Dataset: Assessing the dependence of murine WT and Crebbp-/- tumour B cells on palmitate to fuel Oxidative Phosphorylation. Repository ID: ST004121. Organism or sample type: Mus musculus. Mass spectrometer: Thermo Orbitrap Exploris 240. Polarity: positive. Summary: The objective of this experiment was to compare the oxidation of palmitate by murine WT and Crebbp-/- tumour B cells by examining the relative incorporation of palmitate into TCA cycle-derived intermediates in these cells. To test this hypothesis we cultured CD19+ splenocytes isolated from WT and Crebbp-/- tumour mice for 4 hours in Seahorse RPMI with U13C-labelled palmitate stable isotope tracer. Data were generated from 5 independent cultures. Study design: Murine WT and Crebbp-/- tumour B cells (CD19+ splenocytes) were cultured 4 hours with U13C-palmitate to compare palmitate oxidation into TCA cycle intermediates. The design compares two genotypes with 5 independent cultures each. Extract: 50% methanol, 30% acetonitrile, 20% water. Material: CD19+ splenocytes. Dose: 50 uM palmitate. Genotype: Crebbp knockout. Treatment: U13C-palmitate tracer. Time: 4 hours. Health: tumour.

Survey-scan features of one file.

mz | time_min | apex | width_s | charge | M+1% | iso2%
393.042 | 12.58 | 5.3e4 | 11 | - | - | -
175.114 | 12.60 | 4.6e5 | 11 | - | - | -
175.127 | 12.60 | 1.3e5 | 11 | - | - | -
252.163 | 12.60 | 1.2e5 | 7 | - | - | -
254.092 | 12.60 | 9.4e4 | 11 | - | - | -
317.047 | 12.60 | 6.4e4 | 10 | - | - | -
130.098 | 12.61 | 5.2e5 | 6 | - | - | -
127.098 | 12.61 | 3.0e5 | 10 | - | - | -
219.083 | 12.61 | 1.6e5 | 11 | - | - | -
174.087 | 12.61 | 1.0e5 | 11 | - | - | -
173.103 | 12.61 | 6.3e4 | 10 | - | - | -
256.166 | 12.61 | 5.3e4 | 105 | - | - | -
621.193 | 12.63 | 1.5e5 | 9 | 2 | 84 | -
621.068 | 12.63 | 1.3e5 | 5 | - | - | -
238.115 | 12.63 | 1.3e5 | 12 | - | - | -
175.151 | 12.63 | 8.5e4 | 9 | - | - | -
175.130 | 12.63 | 7.9e4 | 14 | - | - | -
175.115 | 12.64 | 5.0e5 | 10 | - | - | -
212.089 | 12.64 | 3.8e5 | 13 | - | - | -
353.207 | 12.64 | 9.9e4 | 150 | - | - | -
112.087 | 12.69 | 1.1e6 | 37 | - | - | -
194.085 | 12.69 | 9.2e5 | 15 | - | - | -
213.101 | 12.69 | 1.1e5 | 6 | - | - | -
714.810 | 12.69 | 6.2e4 | 11 | - | - | -
163.133 | 12.74 | 6.7e4 | 381 | - | - | -
176.122 | 12.76 | 1.1e6 | 5 | - | - | -
194.085 | 12.82 | 8.2e5 | 6 | - | - | -
161.107 | 12.87 | 3.4e5 | 88 | - | - | -
618.074 | 12.87 | 6.9e4 | 12 | - | - | -
127.098 | 12.90 | 2.6e5 | 4 | - | - | -
128.082 | 12.90 | 1.1e5 | 257 | - | - | -
621.695 | 12.94 | 8.5e4 | 16 | - | - | -
194.085 | 12.95 | 9.1e5 | 14 | - | - | -
172.133 | 13.00 | 9.9e4 | 409 | - | - | -
95.061 | 13.03 | 7.9e5 | 39 | - | - | -
706.226 | 13.05 | 5.7e4 | 24 | - | - | -
124.041 | 13.07 | 5.4e4 | 22 | - | - | -
354.023 | 13.07 | 5.4e4 | 40 | - | - | -
212.088 | 13.08 | 3.4e5 | 38 | - | - | -
194.085 | 13.10 | 8.1e5 | 5 | - | - | -
621.068 | 13.10 | 9.8e4 | 7 | - | - | -
261.121 | 13.12 | 9.4e4 | 137 | - | - | -
827.755 | 13.12 | 6.8e4 | 8 | 1 | 82 | -
710.508 | 13.13 | 1.0e5 | 9 | - | - | -
277.199 | 13.13 | 7.8e4 | 372 | - | - | -
618.074 | 13.13 | 5.3e4 | 6 | - | - | -
218.186 | 13.15 | 8.6e4 | 38 | - | - | -
292.142 | 13.18 | 1.9e5 | 212 | - | - | -
194.085 | 13.23 | 8.5e5 | 7 | - | - | -
125.038 | 13.24 | 7.5e4 | 230 | - | - | -
621.570 | 13.33 | 9.8e4 | 8 | - | - | -
112.087 | 13.34 | 1.0e6 | 8 | - | - | -
194.085 | 13.34 | 9.3e5 | 6 | - | - | -
212.099 | 13.34 | 6.7e5 | 4 | - | - | -
276.196 | 13.34 | 4.1e5 | 392 | - | - | -
212.089 | 13.37 | 3.1e5 | 78 | - | - | -
194.085 | 13.41 | 8.4e5 | 10 | - | - | -
212.089 | 13.41 | 2.9e5 | 17 | - | - | -
275.091 | 13.41 | 1.1e5 | 184 | - | - | -
621.695 | 13.46 | 5.3e4 | 20 | - | - | -
710.651 | 13.47 | 6.1e4 | 24 | - | - | -
407.192 | 13.50 | 6.4e4 | 18 | - | - | -
280.984 | 13.52 | 6.0e4 | 115 | - | - | -
291.069 | 13.55 | 9.2e4 | 167 | - | - | -
212.137 | 13.59 | 6.0e4 | 34 | - | - | -
220.133 | 13.62 | 7.9e4 | 397 | - | - | -
827.923 | 13.65 | 1.3e5 | 12 | - | - | -
194.118 | 13.75 | 1.2e6 | 10 | - | - | -
194.085 | 13.75 | 8.7e5 | 15 | - | - | -
388.197 | 13.76 | 6.3e4 | 62 | - | - | -
112.087 | 13.81 | 1.0e6 | 22 | - | - | -
274.994 | 13.83 | 6.7e4 | 92 | - | - | -
194.085 | 13.86 | 8.1e5 | 7 | - | - | -
122.006 | 13.88 | 1.1e5 | 208 | - | - | -
212.108 | 13.88 | 7.2e4 | 10 | - | - | -
112.087 | 13.91 | 9.8e5 | 6 | - | - | -
194.085 | 13.91 | 8.5e5 | 4 | - | - | -
512.235 | 13.93 | 9.7e4 | 109 | - | - | -
194.118 | 13.94 | 1.2e6 | 5 | - | - | -
139.018 | 13.99 | 1.7e5 | 250 | - | - | -
194.118 | 14.01 | 1.1e6 | 4 | - | - | -
194.085 | 14.04 | 8.6e5 | 12 | - | - | -
194.118 | 14.06 | 1.2e6 | 4 | - | - | -
212.090 | 14.06 | 3.3e5 | 35 | - | - | -
118.086 | 14.07 | 7.1e5 | 72 | - | - | -
343.165 | 14.07 | 1.5e5 | 74 | - | - | -
346.982 | 14.09 | 5.9e4 | 71 | - | - | -
198.124 | 14.11 | 7.6e4 | 256 | - | - | -
274.057 | 14.12 | 9.8e4 | 160 | - | - | -
212.105 | 14.12 | 9.4e4 | 16 | - | - | -
124.041 | 14.12 | 5.4e4 | 33 | - | - | -
313.934 | 14.14 | 5.5e4 | 125 | - | - | -
194.118 | 14.15 | 1.2e6 | 7 | - | - | -
827.756 | 14.17 | 6.9e4 | 8 | 1 | 49 | -
194.085 | 14.19 | 8.2e5 | 4 | - | - | -
621.569 | 14.22 | 5.9e4 | 15 | - | - | -
273.960 | 14.25 | 9.9e4 | 88 | - | - | -
511.733 | 14.27 | 2.0e5 | 114 | - | - | -
256.984 | 14.27 | 5.8e4 | 66 | - | - | -
194.118 | 14.29 | 1.1e6 | 16 | - | - | -
197.017 | 14.30 | 8.7e4 | 101 | - | - | -
176.092 | 14.33 | 8.4e4 | 135 | - | - | -
162.076 | 14.33 | 5.7e4 | 55 | - | - | -
194.085 | 14.35 | 8.7e5 | 12 | - | - | -
421.174 | 14.35 | 6.2e4 | 128 | - | - | -
233.968 | 14.37 | 7.9e4 | 81 | - | - | -
407.193 | 14.38 | 8.1e4 | 34 | - | - | -
351.938 | 14.40 | 8.7e4 | 95 | - | - | -
445.165 | 14.41 | 4.8e5 | 113 | - | - | -
97.991 | 14.41 | 2.6e5 | 260 | - | - | -
193.095 | 14.41 | 1.2e5 | 113 | - | - | -
461.139 | 14.41 | 5.4e4 | 93 | - | - | -
161.107 | 14.43 | 2.9e5 | 126 | - | - | -
198.001 | 14.43 | 9.8e4 | 82 | - | - | -
503.230 | 14.43 | 7.0e4 | 19 | - | - | -
194.085 | 14.45 | 8.9e5 | 5 | - | - | -
112.087 | 14.46 | 1.1e6 | 53 | - | - | -
250.051 | 14.48 | 5.8e5 | 126 | - | - | -
290.035 | 14.48 | 7.8e4 | 133 | - | - | -
212.088 | 14.50 | 2.7e5 | 18 | - | - | -
96.957 | 14.50 | 9.6e4 | 136 | - | - | -
374.904 | 14.50 | 8.4e4 | 65 | - | - | -
656.253 | 14.51 | 5.3e4 | 75 | - | - | -
502.728 | 14.54 | 1.2e5 | 78 | - | - | -
446.169 | 14.54 | 8.4e4 | 73 | - | - | -
297.960 | 14.54 | 6.2e4 | 83 | - | - | -
194.085 | 14.56 | 1.0e6 | 6 | - | - | -
143.040 | 14.56 | 5.7e4 | 62 | - | - | -
95.061 | 14.58 | 7.4e5 | 23 | - | - | -
212.102 | 14.58 | 3.4e5 | 32 | - | - | -
212.107 | 14.58 | 6.5e4 | 14 | - | - | -
128.954 | 14.61 | 3.3e5 | 11 | - | - | -
406.189 | 14.62 | 1.1e6 | 92 | 2 | 37 | -
397.184 | 14.62 | 3.6e5 | 88 | 2 | 34 | -
290.123 | 14.62 | 2.6e5 | 290 | - | - | -
356.007 | 14.62 | 5.6e4 | 42 | - | - | -
194.085 | 14.64 | 7.9e5 | 11 | - | - | -
339.621 | 14.64 | 6.3e4 | 22 | - | - | -
119.040 | 14.67 | 7.2e4 | 70 | - | - | -
216.066 | 14.67 | 7.1e4 | 98 | - | - | -
222.920 | 14.67 | 6.3e4 | 17 | - | - | -
212.099 | 14.69 | 6.3e5 | 5 | - | - | -
405.200 | 14.69 | 3.5e5 | 143 | 1 | 27 | -
212.105 | 14.69 | 9.2e4 | 12 | - | - | -
601.287 | 14.69 | 7.2e4 | 46 | - | - | -
335.158 | 14.69 | 5.5e4 | 101 | - | - | -
234.074 | 14.71 | 6.7e4 | 17 | - | - | -
128.954 | 14.74 | 7.0e5 | 8 | - | - | -
162.929 | 14.74 | 1.5e5 | 33 | - | - | -
296.926 | 14.74 | 1.1e5 | 34 | - | - | -
212.090 | 14.76 | 2.7e5 | 15 | - | - | -
600.284 | 14.77 | 2.5e5 | 75 | - | - | -
256.059 | 14.77 | 1.2e5 | 23 | - | - | -
362.898 | 14.77 | 7.2e4 | 16 | - | - | -
621.569 | 14.77 | 5.4e4 | 21 | - | - | -
218.949 | 14.79 | 1.1e5 | 20 | - | - | -
120.972 | 14.79 | 8.7e4 | 30 | - | - | -
168.946 | 14.82 | 5.6e5 | 6 | - | - | -
263.146 | 14.82 | 2.3e5 | 58 | - | - | -
296.052 | 14.82 | 1.7e5 | 19 | - | - | -
144.927 | 14.82 | 6.8e4 | 18 | - | - | -
164.930 | 14.84 | 2.7e5 | 18 | - | - | -
186.944 | 14.84 | 2.3e5 | 18 | 1 | 13 | 14
292.908 | 14.84 | 1.8e5 | 10 | - | - | -
226.937 | 14.84 | 1.7e5 | 14 | 1 | 15 | 18
402.016 | 14.84 | 9.4e4 | 9 | - | - | -
186.912 | 14.85 | 2.5e5 | 13 | - | - | -
202.922 | 14.85 | 2.4e5 | 18 | - | - | -
268.893 | 14.85 | 1.9e5 | 13 | - | - | -
180.964 | 14.85 | 1.4e5 | 10 | - | - | -
250.892 | 14.85 | 7.0e4 | 11 | - | - | -
206.943 | 14.85 | 6.3e4 | 9 | - | - | -
226.904 | 14.87 | 2.4e5 | 10 | - | - | -
362.023 | 14.87 | 1.5e5 | 12 | - | - | -
484.896 | 14.87 | 1.3e5 | 9 | - | - | -
308.886 | 14.87 | 1.3e5 | 11 | - | - | -
414.850 | 14.87 | 5.9e4 | 10 | - | - | -
290.884 | 14.87 | 5.8e4 | 10 | - | - | -
460.841 | 14.87 | 5.5e4 | 9 | - | - | -
194.118 | 14.88 | 1.1e6 | 8 | - | - | -
266.897 | 14.88 | 1.4e5 | 11 | - | - | -
358.880 | 14.88 | 1.4e5 | 9 | - | - | -
374.858 | 14.88 | 1.3e5 | 9 | - | - | -
398.873 | 14.88 | 8.8e4 | 10 | - | - | -
530.816 | 14.88 | 8.0e4 | 8 | - | - | -
621.194 | 14.88 | 7.9e4 | 14 | - | - | -
286.928 | 14.88 | 6.6e4 | 9 | - | - | -
636.779 | 14.88 | 5.6e4 | 8 | - | - | -
480.822 | 14.88 | 5.4e4 | 9 | - | - | -
112.087 | 14.90 | 9.5e5 | 16 | - | - | -
464.845 | 14.90 | 1.1e5 | 9 | - | - | -
378.880 | 14.90 | 7.8e4 | 9 | - | - | -
332.869 | 14.90 | 6.8e4 | 9 | - | - | -
570.809 | 14.90 | 5.4e4 | 8 | - | - | -
546.793 | 14.90 | 5.3e4 | 9 | - | - | -
212.098 | 14.92 | 4.1e5 | 4 | - | - | -
212.103 | 14.92 | 1.9e5 | 26 | - | - | -
444.851 | 14.92 | 6.3e4 | 7 | - | - | -
582.273 | 14.95 | 2.6e5 | 29 | 1 | 26 | -
250.178 | 14.96 | 6.9e4 | 12 | - | - | -
95.061 | 14.98 | 6.9e5 | 10 | - | - | -
133.079 | 15.02 | 6.2e4 | 8 | - | - | -
274.899 | 15.04 | 1.8e5 | 6 | - | - | -
813.777 | 15.04 | 6.3e4 | 6 | - | - | -
234.908 | 15.05 | 3.0e5 | 9 | - | - | -
168.940 | 15.05 | 1.8e5 | 7 | - | - | -
271.188 | 15.05 | 5.6e4 | 5 | - | - | -
194.118 | 15.07 | 9.1e5 | 9 | - | - | -
70.316 | 15.07 | 1.5e5 | 4 | - | - | -
101.079 | 15.08 | 3.7e5 | 74 | - | - | -
168.942 | 15.10 | 2.7e5 | 6 | - | - | -
210.943 | 15.10 | 9.3e4 | 7 | - | - | -
79.725 | 15.10 | 8.1e4 | 5 | - | - | -
332.869 | 15.10 | 7.8e4 | 5 | - | - | -
211.952 | 15.10 | 6.2e4 | 16 | - | - | -
708.813 | 15.10 | 5.4e4 | 5 | - | - | -
168.949 | 15.11 | 7.2e5 | 4 | - | - | -
234.909 | 15.11 | 6.4e5 | 9 | - | - | -
168.941 | 15.11 | 3.0e5 | 8 | - | - | -
168.952 | 15.11 | 2.9e5 | 12 | - | - | -
885.297 | 15.11 | 2.8e5 | 10 | - | - | -
539.847 | 15.11 | 2.8e5 | 12 | - | - | -
340.895 | 15.11 | 2.1e5 | 6 | - | - | -
697.323 | 15.11 | 2.1e5 | 9 | - | - | -
497.856 | 15.11 | 1.7e5 | 9 | - | - | -
488.844 | 15.11 | 1.6e5 | 9 | - | - | -
510.851 | 15.11 | 1.5e5 | 13 | - | - | -
286.928 | 15.11 | 1.1e5 | 19 | - | - | -
100.721 | 15.11 | 6.4e4 | 9 | - | - | -
197.115 | 15.11 | 5.8e4 | 7 | - | - | -
895.786 | 15.13 | 5.3e5 | 10 | - | - | -
106.972 | 15.13 | 5.2e5 | 17 | - | - | -
420.867 | 15.13 | 4.4e5 | 12 | - | - | -
718.804 | 15.13 | 4.2e5 | 6 | - | - | -
354.896 | 15.13 | 3.2e5 | 12 | - | - | -
826.740 | 15.13 | 3.1e5 | 10 | - | - | -
644.340 | 15.13 | 2.9e5 | 5 | - | - | -
834.287 | 15.13 | 1.9e5 | 8 | - | - | -
790.324 | 15.13 | 1.9e5 | 9 | 2 | 61 | -
865.287 | 15.13 | 1.8e5 | 6 | - | - | -
740.817 | 15.13 | 1.8e5 | 9 | - | - | -
664.350 | 15.13 | 1.7e5 | 7 | - | - | -
253.932 | 15.13 | 1.7e5 | 12 | - | - | -
706.341 | 15.13 | 1.4e5 | 13 | 2 | 96 | -
870.704 | 15.13 | 1.3e5 | 7 | - | - | -
770.815 | 15.13 | 1.3e5 | 10 | - | - | -
77.205 | 15.13 | 1.3e5 | 6 | - | - | -
633.350 | 15.13 | 1.2e5 | 14 | - | - | -
541.820 | 15.13 | 1.2e5 | 13 | - | - | -
750.305 | 15.13 | 1.2e5 | 6 | - | - | -
792.296 | 15.13 | 1.1e5 | 13 | - | - | -
274.894 | 15.13 | 1.1e5 | 11 | - | - | -
292.876 | 15.13 | 9.5e4 | 15 | - | - | -
530.817 | 15.13 | 9.4e4 | 13 | - | - | -
85.221 | 15.13 | 9.0e4 | 9 | - | - | -
464.846 | 15.13 | 8.4e4 | 16 | - | - | -
104.992 | 15.13 | 7.4e4 | 7 | - | - | -
435.855 | 15.13 | 7.0e4 | 14 | - | - | -
674.839 | 15.14 | 1.2e6 | 10 | 1 | 13 | -
314.903 | 15.14 | 1.1e6 | 12 | - | - | -
592.805 | 15.14 | 1.1e6 | 11 | 1 | 8 | -
643.839 | 15.14 | 8.6e5 | 9 | - | - | -
696.821 | 15.14 | 7.3e5 | 11 | 1 | 30 | -
705.839 | 15.14 | 6.3e5 | 11 | 1 | 21 | -
791.794 | 15.14 | 4.5e5 | 9 | - | - | -
801.315 | 15.14 | 3.7e5 | 8 | 2 | 156 | -
873.804 | 15.14 | 3.6e5 | 12 | - | - | -
70.317 | 15.14 | 3.2e5 | 11 | - | - | -
854.296 | 15.14 | 3.1e5 | 10 | 2 | 56 | -
875.777 | 15.14 | 1.9e5 | 5 | - | - | -
645.811 | 15.14 | 1.9e5 | 9 | - | - | -
855.768 | 15.14 | 1.4e5 | 11 | - | - | -
292.921 | 15.14 | 1.3e5 | 10 | - | - | -
250.949 | 15.14 | 1.2e5 | 12 | - | - | -
708.313 | 15.14 | 9.4e4 | 13 | - | - | -
602.349 | 15.14 | 9.2e4 | 14 | - | - | -
91.422 | 15.14 | 8.1e4 | 12 | - | - | -
95.219 | 15.14 | 6.8e4 | 10 | - | - | -
727.821 | 15.16 | 1.2e6 | 12 | 1 | 19 | -
658.775 | 15.16 | 1.0e6 | 12 | 1 | 10 | -
853.795 | 15.16 | 1.0e6 | 10 | 1 | 17 | -
212.033 | 15.16 | 8.2e5 | 13 | - | - | -
601.848 | 15.16 | 7.2e5 | 8 | - | - | -
623.829 | 15.16 | 6.3e5 | 9 | - | - | -
747.831 | 15.16 | 6.3e5 | 11 | 1 | 23 | -
612.839 | 15.16 | 5.3e5 | 12 | - | - | -
581.838 | 15.16 | 5.0e5 | 10 | - | - | -
665.821 | 15.16 | 4.6e5 | 8 | - | - | -
590.857 | 15.16 | 4.0e5 | 11 | - | - | -
844.777 | 15.16 | 3.8e5 | 9 | - | - | -
764.740 | 15.16 | 3.7e5 | 11 | - | - | -
698.768 | 15.16 | 3.5e5 | 9 | - | - | -
812.305 | 15.16 | 3.3e5 | 9 | 2 | 86 | -
559.856 | 15.16 | 3.0e5 | 9 | - | - | -
528.856 | 15.16 | 2.7e5 | 11 | - | - | -
79.648 | 15.16 | 2.5e5 | 12 | - | - | -
655.332 | 15.16 | 1.8e5 | 9 | - | - | -
317.916 | 15.16 | 1.7e5 | 10 | - | - | -
748.332 | 15.16 | 1.5e5 | 13 | 2 | 99 | -
102.974 | 15.16 | 1.5e5 | 14 | - | - | -
252.025 | 15.16 | 1.4e5 | 16 | - | - | -
75.201 | 15.16 | 1.4e5 | 11 | - | - | -
625.789 | 15.16 | 1.4e5 | 13 | - | - | -
605.793 | 15.16 | 1.4e5 | 7 | - | - | -
886.768 | 15.16 | 1.2e5 | 15 | - | - | -
572.820 | 15.16 | 1.1e5 | 5 | - | - | -
86.537 | 15.16 | 1.0e5 | 12 | - | - | -
79.725 | 15.16 | 9.5e4 | 5 | - | - | -
709.786 | 15.16 | 9.5e4 | 12 | - | - | -
466.856 | 15.16 | 9.2e4 | 11 | - | - | -
77.644 | 15.16 | 9.0e4 | 9 | - | - | -
678.771 | 15.16 | 8.6e4 | 5 | - | - | -
866.733 | 15.16 | 8.6e4 | 13 | - | - | -
214.029 | 15.16 | 7.3e4 | 5 | - | - | -
70.755 | 15.16 | 6.9e4 | 13 | - | - | -
93.645 | 15.16 | 5.8e4 | 6 | - | - | -
212.936 | 15.17 | 1.2e6 | 15 | - | - | -
685.830 | 15.17 | 1.2e6 | 10 | 1 | 13 | -
782.776 | 15.17 | 8.8e5 | 10 | - | - | -
780.803 | 15.17 | 8.3e5 | 10 | 1 | 17 | -
442.901 | 15.17 | 7.8e5 | 14 | - | - | -
720.776 | 15.17 | 7.8e5 | 12 | - | - | -
789.822 | 15.17 | 6.6e5 | 11 | - | - | -
398.885 | 15.17 | 6.4e5 | 13 | - | - | -
663.848 | 15.17 | 5.2e5 | 9 | - | - | -
804.758 | 15.17 | 4.9e5 | 11 | - | - | -
864.786 | 15.17 | 4.8e5 | 13 | 1 | 32 | -
759.323 | 15.17 | 3.7e5 | 11 | 2 | 58 | -
833.786 | 15.17 | 3.7e5 | 9 | - | - | -
621.857 | 15.17 | 3.6e5 | 12 | - | - | -
843.306 | 15.17 | 3.5e5 | 8 | - | - | -
728.323 | 15.17 | 3.3e5 | 11 | - | - | -
717.332 | 15.17 | 2.9e5 | 12 | - | - | -
687.802 | 15.17 | 2.8e5 | 6 | - | - | -
72.759 | 15.17 | 2.6e5 | 11 | - | - | -
742.758 | 15.17 | 2.5e5 | 10 | - | - | -
675.341 | 15.17 | 2.4e5 | 8 | 2 | 61 | -
550.838 | 15.17 | 2.4e5 | 9 | - | - | -
634.821 | 15.17 | 2.3e5 | 10 | - | - | -
771.785 | 15.17 | 2.1e5 | 11 | - | - | -
88.979 | 15.17 | 2.0e5 | 7 | - | - | -
603.820 | 15.17 | 1.9e5 | 10 | - | - | -
729.794 | 15.17 | 1.8e5 | 8 | - | - | -
561.829 | 15.17 | 1.6e5 | 7 | - | - | -
866.758 | 15.17 | 1.6e5 | 10 | - | - | -
77.206 | 15.17 | 1.5e5 | 6 | - | - | -
731.754 | 15.17 | 1.4e5 | 11 | - | - | -
897.759 | 15.17 | 1.4e5 | 7 | - | - | -
896.288 | 15.17 | 1.4e5 | 9 | - | - | -
667.793 | 15.17 | 1.4e5 | 8 | - | - | -
517.865 | 15.17 | 1.3e5 | 11 | - | - | -
82.090 | 15.17 | 1.3e5 | 10 | - | - | -
519.838 | 15.17 | 1.2e5 | 8 | - | - | -
751.776 | 15.17 | 1.2e5 | 7 | - | - | -
186.957 | 15.17 | 1.2e5 | 12 | - | - | -
613.340 | 15.17 | 1.1e5 | 14 | - | - | -
209.973 | 15.17 | 1.0e5 | 13 | - | - | -
625.802 | 15.17 | 9.8e4 | 8 | - | - | -
571.349 | 15.17 | 9.0e4 | 11 | - | - | -
98.311 | 15.17 | 8.6e4 | 13 | - | - | -
466.843 | 15.17 | 8.0e4 | 9 | - | - | -
85.535 | 15.17 | 5.6e4 | 9 | - | - | -
760.794 | 15.19 | 1.1e6 | 11 | 1 | 16 | -
811.804 | 15.19 | 1.1e6 | 11 | 1 | 26 | -
128.951 | 15.19 | 1.1e6 | 9 | - | - | -
862.813 | 15.19 | 9.2e5 | 12 | 1 | 17 | 10
749.803 | 15.19 | 5.5e5 | 9 | - | - | -
831.813 | 15.19 | 5.0e5 | 12 | - | - | -
274.918 | 15.19 | 4.6e5 | 12 | - | - | -
802.786 | 15.19 | 2.7e5 | 8 | - | - | -
823.296 | 15.19 | 2.3e5 | 6 | 2 | 158 | -
739.314 | 15.19 | 2.3e5 | 7 | - | - | -
781.305 | 15.19 | 2.0e5 | 11 | 2 | 67 | -
128.946 | 15.19 | 1.7e5 | 11 | - | - | -
234.905 | 15.19 | 1.5e5 | 16 | - | - | -
122.058 | 15.19 | 1.5e5 | 17 | - | - | -
644.841 | 15.19 | 1.2e5 | 8 | - | - | -
254.933 | 15.19 | 1.0e5 | 13 | - | - | -
234.932 | 15.19 | 9.8e4 | 15 | - | - | -
316.921 | 15.19 | 8.5e4 | 13 | - | - | -
824.769 | 15.19 | 7.7e4 | 10 | - | - | -
477.847 | 15.19 | 6.8e4 | 8 | - | - | -
274.920 | 15.21 | 4.9e5 | 14 | - | - | -
707.812 | 15.21 | 4.5e5 | 11 | - | - | -
448.851 | 15.21 | 3.1e5 | 11 | - | - | -
770.314 | 15.21 | 2.5e5 | 12 | - | - | -
128.948 | 15.21 | 2.3e5 | 15 | - | - | -
554.815 | 15.21 | 1.9e5 | 8 | - | - | -
234.930 | 15.21 | 1.8e5 | 10 | - | - | -
128.974 | 15.21 | 1.7e5 | 15 | - | - | -
318.912 | 15.21 | 1.7e5 | 6 | - | - | -
740.786 | 15.21 | 1.2e5 | 11 | - | - | -
85.221 | 15.21 | 1.1e5 | 5 | - | - | -
442.875 | 15.21 | 9.5e4 | 13 | - | - | -
622.358 | 15.21 | 8.9e4 | 13 | - | - | -
251.945 | 15.21 | 8.4e4 | 9 | - | - | -
79.725 | 15.21 | 8.3e4 | 5 | - | - | -
784.735 | 15.21 | 7.3e4 | 7 | - | - | -
274.848 | 15.21 | 7.0e4 | 14 | - | - | -
357.909 | 15.21 | 6.8e4 | 12 | - | - | -
